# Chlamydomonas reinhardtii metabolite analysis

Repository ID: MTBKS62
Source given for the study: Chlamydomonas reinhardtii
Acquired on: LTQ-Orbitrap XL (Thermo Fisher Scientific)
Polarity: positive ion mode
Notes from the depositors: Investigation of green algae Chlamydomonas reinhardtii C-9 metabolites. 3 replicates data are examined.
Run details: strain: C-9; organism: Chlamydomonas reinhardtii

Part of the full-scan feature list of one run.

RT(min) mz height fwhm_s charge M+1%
9.59 1218.8080 6.8e4 111 - -
9.59 403.6698 6.1e4 42 - -
9.59 1123.6268 4.1e4 16 - -
9.59 168.1131 3.5e4 16 - -
9.59 320.0965 3.2e4 13 - -
9.64 1147.7573 1.4e5 103 - -
9.64 433.2477 8.4e4 23 - -
9.64 535.2704 5.3e4 29 - -
9.64 428.6702 4.8e4 25 2 71
9.64 612.2080 3.2e4 16 - -
9.68 435.2600 1.1e5 18 1 25
9.68 359.2288 7.8e4 39 - -
9.68 413.6649 5.3e4 13 2 54
9.68 852.3021 4.6e4 66 1 49
9.68 557.6725 3.4e4 30 - -
9.73 167.0849 1.8e5 12 - -
9.73 307.0325 1.6e5 15 - -
9.73 843.4540 1.3e5 20 - -
9.73 350.1807 4.8e4 20 - -
9.73 617.4199 4.3e4 36 1 46
9.77 166.0962 1.9e5 20 - -
9.77 166.0947 1.7e5 20 - -
9.77 472.1115 1.1e5 12 - -
9.77 205.1040 9.0e4 17 - -
9.77 421.1562 8.7e4 15 - -
9.77 166.0711 8.5e4 12 - -
9.77 963.4276 7.6e4 18 2 88
9.77 832.4930 6.3e4 53 1 76
9.77 166.1150 5.9e4 12 - -
9.77 166.1055 5.6e4 17 - -
9.77 205.0837 5.3e4 12 - -
9.77 166.1135 5.2e4 12 - -
9.77 898.4080 5.1e4 25 2 70
9.77 373.2444 4.4e4 62 - -
9.77 198.7830 3.5e4 27 - -
9.77 166.3346 3.0e4 14 - -
9.77 322.1760 3.0e4 25 - -
9.81 346.1971 1.6e5 17 - -
9.81 1371.5573 1.5e5 17 1 78
9.81 511.1224 1.3e5 12 - -
9.81 172.0967 1.3e5 17 - -
9.81 152.0567 7.5e4 9 - -
9.81 159.0917 5.1e4 12 - -
9.81 188.0749 4.8e4 17 - -
9.81 609.3052 4.7e4 82 - -
9.81 202.0644 4.1e4 78 - -
9.81 608.2742 3.4e4 98 - -
9.85 1305.7863 1.9e5 17 1 72
9.85 206.0943 1.9e5 14 - -
9.85 268.1040 1.6e5 14 - -
9.85 763.2839 1.5e5 17 1 62
9.85 818.4775 1.4e5 33 1 64
9.85 166.0685 9.9e4 12 - -
9.85 166.0989 9.6e4 17 - -
9.85 989.4616 9.2e4 17 2 137
9.85 409.1868 8.7e4 17 - -
9.85 302.1498 7.6e4 17 - -
9.85 906.3897 7.5e4 20 2 68
9.85 1131.8861 5.1e4 20 3 115
9.85 840.3026 5.1e4 22 1 47
9.85 214.0475 4.7e4 30 - -
9.85 887.4165 4.3e4 12 2 74
9.85 717.1933 3.6e4 9 - -
9.85 641.2703 3.4e4 126 - -
9.85 279.9893 3.3e4 30 - -
9.85 166.3036 3.2e4 12 - -
9.85 626.2792 3.2e4 69 - -
9.89 420.6545 1.3e5 33 - -
9.89 205.0899 1.1e5 12 - -
9.89 810.8880 5.5e4 22 - -
9.89 554.2068 5.4e4 12 - -
9.89 352.9771 3.9e4 17 - -
9.89 370.1761 3.6e4 19 - -
9.89 198.9742 3.4e4 35 - -
9.93 189.1233 1.5e5 22 - -
9.93 401.2391 7.5e4 17 - -
9.93 180.0879 7.2e4 20 - -
9.93 380.3004 6.5e4 17 - -
9.93 188.0649 6.0e4 17 - -
9.93 376.0265 4.2e4 105 - -
9.93 405.1058 3.9e4 17 - -
9.93 320.1638 3.3e4 33 - -
9.93 393.2132 3.3e4 37 - -
9.97 233.1495 1.5e5 15 - -
9.97 188.0660 1.2e5 16 - -
9.97 332.1104 6.8e4 31 - -
9.97 625.2754 6.7e4 110 - -
9.97 376.0459 4.8e4 85 - -
9.97 370.1622 3.6e4 10 - -
10.01 774.3458 8.1e4 16 1 38
10.01 159.1491 7.0e4 20 - -
10.01 394.2198 5.3e4 11 - -
10.01 314.2073 5.2e4 18 - -
10.01 188.0543 4.8e4 11 - -
10.01 345.2132 4.3e4 30 - -
10.01 304.1867 3.5e4 13 - -
10.01 336.1652 3.1e4 19 - -
10.05 230.1135 7.6e4 16 - -
10.05 366.2023 4.8e4 20 - -
10.05 691.3657 4.1e4 12 - -
10.05 1711.9759 3.8e4 51 - -
10.05 910.4193 3.6e4 32 2 106
10.05 529.3344 3.3e4 20 - -
10.10 189.0870 1.6e5 20 - -
10.10 412.6571 9.5e4 26 2 38
10.10 1253.5308 8.3e4 29 1 72
10.10 326.2073 8.1e4 23 - -
10.10 305.1528 7.1e4 23 - -
10.10 804.2810 5.4e4 28 1 47
10.15 201.0159 1.9e5 18 - -
10.15 402.6439 1.7e5 35 2 41
10.15 411.4539 6.1e4 56 - -
10.15 1992.4839 5.7e4 9 - -
10.15 1992.2818 5.4e4 15 - -
10.15 1992.0810 4.5e4 12 1 65
10.15 1992.6851 4.4e4 21 - -
10.15 411.7042 3.4e4 18 - -
10.15 743.0325 3.1e4 169 - -
10.20 177.0618 1.9e5 13 - -
10.20 843.4539 1.3e5 35 1 61
10.20 1992.8846 6.0e4 18 - -
10.20 1021.5629 4.7e4 13 2 87
10.20 571.3282 3.3e4 39 - -
10.25 276.1342 8.3e4 15 - -
10.25 1709.9695 7.5e4 26 1 94
10.25 417.2705 6.4e4 24 - -
10.25 229.1494 4.7e4 30 - -
10.25 229.1588 4.5e4 40 - -
10.25 609.2989 4.1e4 37 - -
10.25 820.3119 3.2e4 60 - -
10.25 231.1603 3.0e4 26 - -
10.31 281.1494 1.2e5 18 - -
10.31 816.4617 9.4e4 73 1 57
10.36 229.1603 4.7e4 24 - -
10.36 739.4711 3.7e4 19 - -
10.36 430.2659 3.3e4 47 - -
10.40 300.1916 1.2e5 23 - -
10.40 640.2096 9.4e4 19 1 20
10.40 553.9298 8.9e4 61 - -
10.40 634.3308 7.5e4 29 1 36
10.40 1080.2180 6.0e4 34 3 170
10.40 329.1640 5.9e4 20 - -
10.40 410.6596 5.0e4 56 - -
10.40 419.6468 4.5e4 57 - -
10.40 838.2880 4.3e4 46 - -
10.40 282.1422 3.9e4 13 - -
10.40 304.1865 3.3e4 19 - -
10.40 403.2549 3.0e4 63 - -
10.45 260.1605 1.2e5 19 - -
10.45 288.1916 7.5e4 20 - -
10.45 1141.6580 6.2e4 54 1 26
10.45 268.0739 4.2e4 16 - -
10.45 824.3223 3.7e4 27 - -
10.48 268.0906 1.4e5 14 - -
10.48 268.1152 1.3e5 16 - -
10.48 268.0886 9.7e4 19 - -
10.48 1123.7188 3.6e4 48 - -
10.48 1114.5521 3.4e4 38 2 111
10.48 405.6433 3.3e4 13 - -
10.48 1434.7130 3.0e4 19 1 92
10.52 396.6616 8.3e4 25 - -
10.52 818.9137 5.0e4 42 2 49
10.52 406.1783 3.5e4 24 - -
10.52 1368.7940 3.3e4 14 - -
10.52 1081.5541 3.1e4 29 - -
10.52 479.1190 3.1e4 13 - -
10.55 407.1671 1.9e5 24 2 33
10.55 396.2128 1.4e5 14 1 22
10.55 810.8294 1.0e5 13 - -
10.55 1619.8227 9.5e4 48 - -
10.55 295.1287 8.5e4 11 - -
10.55 212.0223 6.4e4 16 - -
10.55 465.6884 3.8e4 27 2 74
10.55 742.6991 3.5e4 9 - -
10.59 822.4087 1.2e5 48 - -
10.59 332.2179 8.0e4 20 - -
10.59 235.1747 7.9e4 80 - -
10.59 850.4672 7.5e4 30 - -
10.59 810.3779 6.6e4 40 1 40
10.59 389.2393 5.4e4 14 - -
10.59 366.6449 3.6e4 21 2 67
10.59 824.8272 3.5e4 13 - -
10.59 405.6397 3.4e4 21 - -
10.59 326.1444 3.3e4 11 - -
10.59 535.6041 3.2e4 51 - -
10.63 204.0866 8.2e4 17 - -
10.63 235.1864 7.7e4 50 - -
10.63 1218.3067 7.3e4 35 1 36
10.63 397.1630 3.5e4 30 - -
10.67 222.0972 2.0e5 17 - -
10.67 551.3514 1.1e5 56 - -
10.67 411.6492 9.3e4 47 2 46
10.71 854.3179 1.2e5 25 1 44
10.71 175.1077 1.1e5 15 - -
10.71 1621.8267 3.2e4 45 - -
10.76 1146.7539 1.7e5 23 1 78
10.76 1120.7292 1.3e5 56 - -
10.76 1132.7386 8.7e4 23 1 83
10.76 154.0264 5.2e4 18 - -
10.76 294.2637 4.1e4 67 - -
10.76 851.4703 4.0e4 32 - -
10.76 616.4071 3.6e4 122 - -
10.76 376.0295 2.9e4 21 - -
10.81 359.2287 1.1e5 19 - -
10.81 472.3127 9.9e4 19 - -
10.81 1598.1663 9.7e4 19 3 209
10.81 235.1850 8.8e4 127 - -
10.81 1597.8327 7.7e4 24 - -
10.81 603.3710 7.4e4 16 1 22
10.81 247.1110 6.5e4 14 - -
10.81 810.4408 5.9e4 42 2 92
10.81 1217.8045 4.9e4 38 - -
10.81 373.0658 4.9e4 11 - -
10.81 1232.8216 4.6e4 18 - -
10.81 871.2420 4.4e4 35 - -
10.81 903.4297 3.4e4 17 - -
10.81 224.1856 3.0e4 98 - -
10.85 415.4483 1.4e5 59 - -
10.85 1600.1501 1.2e5 17 1 45
10.85 1600.4854 9.1e4 19 - -
10.85 1599.8157 8.9e4 14 1 119
10.85 570.8265 7.4e4 56 - -
10.85 282.2216 6.2e4 96 - -
10.85 436.6313 5.9e4 21 - -
10.85 430.6396 4.1e4 17 - -
10.85 795.3102 3.5e4 14 - -
10.90 1194.6205 1.9e5 18 2 120
10.90 295.1287 1.1e5 21 - -
10.90 162.0583 7.0e4 16 - -
10.90 345.2131 6.0e4 29 - -
10.90 540.1689 3.8e4 26 - -
10.90 744.4250 3.7e4 13 - -
10.90 171.1128 3.3e4 15 - -
10.94 318.2022 1.4e5 20 - -
10.94 243.1339 1.2e5 15 - -
10.94 274.1760 1.0e5 42 - -
10.94 1782.5560 7.8e4 15 - -
10.94 245.1607 7.3e4 18 - -
10.94 227.1390 6.3e4 17 - -
10.94 1141.3679 4.3e4 15 - -
10.94 962.9514 3.6e4 22 - -
10.94 640.3415 3.3e4 26 - -
10.94 612.2084 3.0e4 50 - -
10.98 284.0831 1.9e5 15 - -
10.98 1384.7877 1.3e5 17 1 69
10.98 1036.3119 1.3e5 15 1 44
10.98 1781.8874 1.2e5 12 - -
10.98 284.1208 1.1e5 17 - -
10.98 284.0792 1.1e5 17 - -
10.98 1781.2185 1.0e5 12 1 90
10.98 962.2750 9.4e4 17 - -
10.98 152.0507 8.7e4 17 - -
10.98 1416.9672 7.9e4 10 - -
10.98 1194.3690 6.1e4 24 - -
10.98 1319.4036 6.1e4 12 1 73
10.98 1686.5208 5.3e4 20 3 273
10.98 1875.9152 5.3e4 10 - -
10.98 753.2200 5.1e4 15 - -
10.98 470.1282 4.8e4 13 - -
10.98 245.1496 4.7e4 22 - -
10.98 228.1707 4.2e4 17 - -
10.98 1518.6457 4.0e4 12 - -
10.98 1970.9508 3.7e4 12 - -
10.98 358.1969 3.0e4 13 - -
11.03 1699.5576 1.3e5 12 1 92
11.03 168.0655 1.1e5 20 - -
11.03 1133.8757 1.1e5 10 - -
11.03 1377.0991 6.2e4 12 - -
11.03 1558.5115 6.0e4 10 - -
11.03 444.6183 5.7e4 10 - -
11.03 346.1971 5.4e4 23 - -
11.03 1877.2536 3.9e4 15 - -
11.03 1152.8486 3.1e4 10 - -
11.03 306.1450 3.0e4 17 - -
11.06 589.1725 1.8e5 22 1 19
11.06 284.1187 1.6e5 15 - -
11.06 153.0537 1.5e5 15 - -
11.06 284.0759 1.4e5 7 - -
11.06 1781.5528 1.3e5 17 - -
11.06 202.1801 9.3e4 19 - -
11.06 1274.9197 8.9e4 10 2 118
11.06 1235.0519 8.8e4 12 2 137
11.06 1876.5846 6.5e4 15 - -
11.06 237.0869 4.9e4 14 - -
11.06 323.5856 3.0e4 12 - -
11.10 574.2289 1.2e5 14 - -
11.10 150.0677 7.6e4 10 - -
11.10 150.0498 7.6e4 12 - -
11.10 1155.3569 7.2e4 17 1 45
11.10 150.0665 7.0e4 14 - -
11.10 422.1642 6.4e4 30 - -
11.10 857.3211 4.9e4 10 - -
11.10 659.1295 3.5e4 15 - -
11.10 842.3181 3.2e4 28 - -
11.10 902.2713 3.1e4 10 - -
11.10 1688.8604 3.1e4 17 - -
11.10 533.1612 3.0e4 39 - -
11.14 151.0577 2.0e5 14 - -
11.14 403.6518 1.4e5 37 2 45
11.14 150.0635 1.4e5 14 - -
11.14 150.0526 1.3e5 10 - -
11.14 1250.7475 1.1e5 14 1 69
11.14 150.0645 1.1e5 14 - -
11.14 1643.1774 8.5e4 14 - -
11.14 152.0516 7.2e4 17 - -
11.14 894.4289 6.9e4 7 - -
11.14 291.1297 6.0e4 12 - -
11.14 219.1339 5.5e4 15 - -
11.14 291.1456 5.3e4 14 - -
11.14 292.1340 5.1e4 17 - -
11.14 498.2307 5.0e4 14 - -
11.14 272.1604 4.8e4 19 - -
11.14 1641.8417 4.3e4 14 1 152
11.14 1642.1747 3.7e4 12 3 159
11.14 229.1076 3.1e4 17 - -
11.19 281.1131 9.0e4 18 - -
11.22 421.6622 1.2e5 40 - -
11.22 1232.8225 3.0e4 25 - -
11.22 344.1814 2.9e4 30 - -
11.27 170.0812 1.5e5 19 - -
11.27 411.4539 5.1e4 48 2 28
11.27 204.0866 5.0e4 19 - -
11.27 393.2130 4.9e4 16 - -
11.27 548.6032 4.3e4 38 - -
11.31 541.6150 1.6e5 27 - -
11.31 1146.7539 1.5e5 36 1 76
11.31 413.6649 1.4e5 25 2 54
11.31 415.4483 1.2e5 32 - -
11.31 1232.3222 4.8e4 32 - -
11.36 547.9352 9.1e4 46 - -
11.36 415.6989 6.1e4 42 - -
11.36 534.9359 5.8e4 47 - -
11.36 541.9490 4.5e4 50 - -
11.36 312.1916 4.2e4 20 - -
11.36 258.0906 3.2e4 15 - -
11.42 551.8531 9.1e4 20 - -
11.42 1132.7384 8.6e4 36 1 71
11.42 562.3360 7.0e4 36 2 73
11.42 411.2031 5.7e4 27 - -
11.42 810.8725 3.2e4 30 - -
11.47 843.4540 1.7e5 28 - -
11.47 650.3269 1.5e5 31 2 73
11.47 632.3613 1.2e5 20 1 31
11.47 268.1267 5.3e4 14 - -
11.47 1035.5359 4.3e4 19 1 77
11.47 608.2720 4.0e4 51 - -
11.52 279.1339 1.7e5 16 1 13
11.52 246.1448 1.2e5 17 - -
11.52 848.4878 6.8e4 36 1 46
11.52 383.1898 5.9e4 11 - -
11.52 1362.2632 5.7e4 32 - -
11.52 840.3495 5.6e4 19 1 43
11.52 361.2081 4.1e4 17 - -
11.52 216.0437 3.6e4 22 - -
11.52 1631.5152 3.5e4 19 3 158
11.52 1081.5534 3.4e4 40 - -
11.56 1709.9697 1.6e5 16 1 109
11.56 167.0128 1.2e5 150 - -
11.56 221.0921 1.1e5 16 - -
11.56 1253.5309 1.1e5 22 1 78
11.56 378.0432 8.6e4 41 - -
11.56 612.2895 8.2e4 28 - -
11.56 235.1751 7.9e4 52 - -
11.56 609.2632 7.0e4 22 1 38
11.56 213.1233 6.6e4 16 - -
11.56 151.0352 6.5e4 95 - -
11.56 609.3014 6.3e4 32 - -
11.56 1217.5543 4.9e4 16 1 79
11.56 446.2607 4.3e4 22 - -
11.56 376.0279 4.3e4 68 - -
11.56 1114.5518 3.9e4 30 2 89
11.56 468.2427 3.9e4 16 - -
11.56 936.5037 3.8e4 16 - -
11.56 1123.7200 3.7e4 124 - -
11.56 890.2665 3.4e4 46 - -
11.56 609.3085 3.3e4 54 - -
11.56 332.1103 2.9e4 13 - -
11.60 200.0488 1.7e5 19 - -
11.60 822.4087 1.4e5 38 - -
11.60 218.0594 1.2e5 16 - -
11.60 286.1760 1.1e5 22 - -
11.60 1080.5519 7.7e4 106 3 136
11.60 453.2342 5.9e4 16 - -
11.60 159.1128 4.6e4 19 - -
11.60 366.2848 4.2e4 19 - -
11.60 652.3414 4.0e4 25 1 34
11.60 309.0037 3.9e4 40 - -
11.60 806.2970 3.7e4 29 1 44
11.60 811.3914 3.7e4 99 - -
11.60 235.1692 3.5e4 81 - -
11.60 267.1338 3.3e4 13 - -
11.64 844.4575 8.7e4 31 1 28
11.64 579.2699 6.5e4 25 1 33
11.64 300.0937 4.4e4 16 - -
11.64 717.3453 3.5e4 19 - -
11.64 818.2602 3.1e4 19 - -
11.64 316.1866 3.0e4 39 - -
11.69 834.4721 1.7e5 37 1 51
11.69 852.3021 8.5e4 29 1 40
11.69 161.0920 7.1e4 13 - -
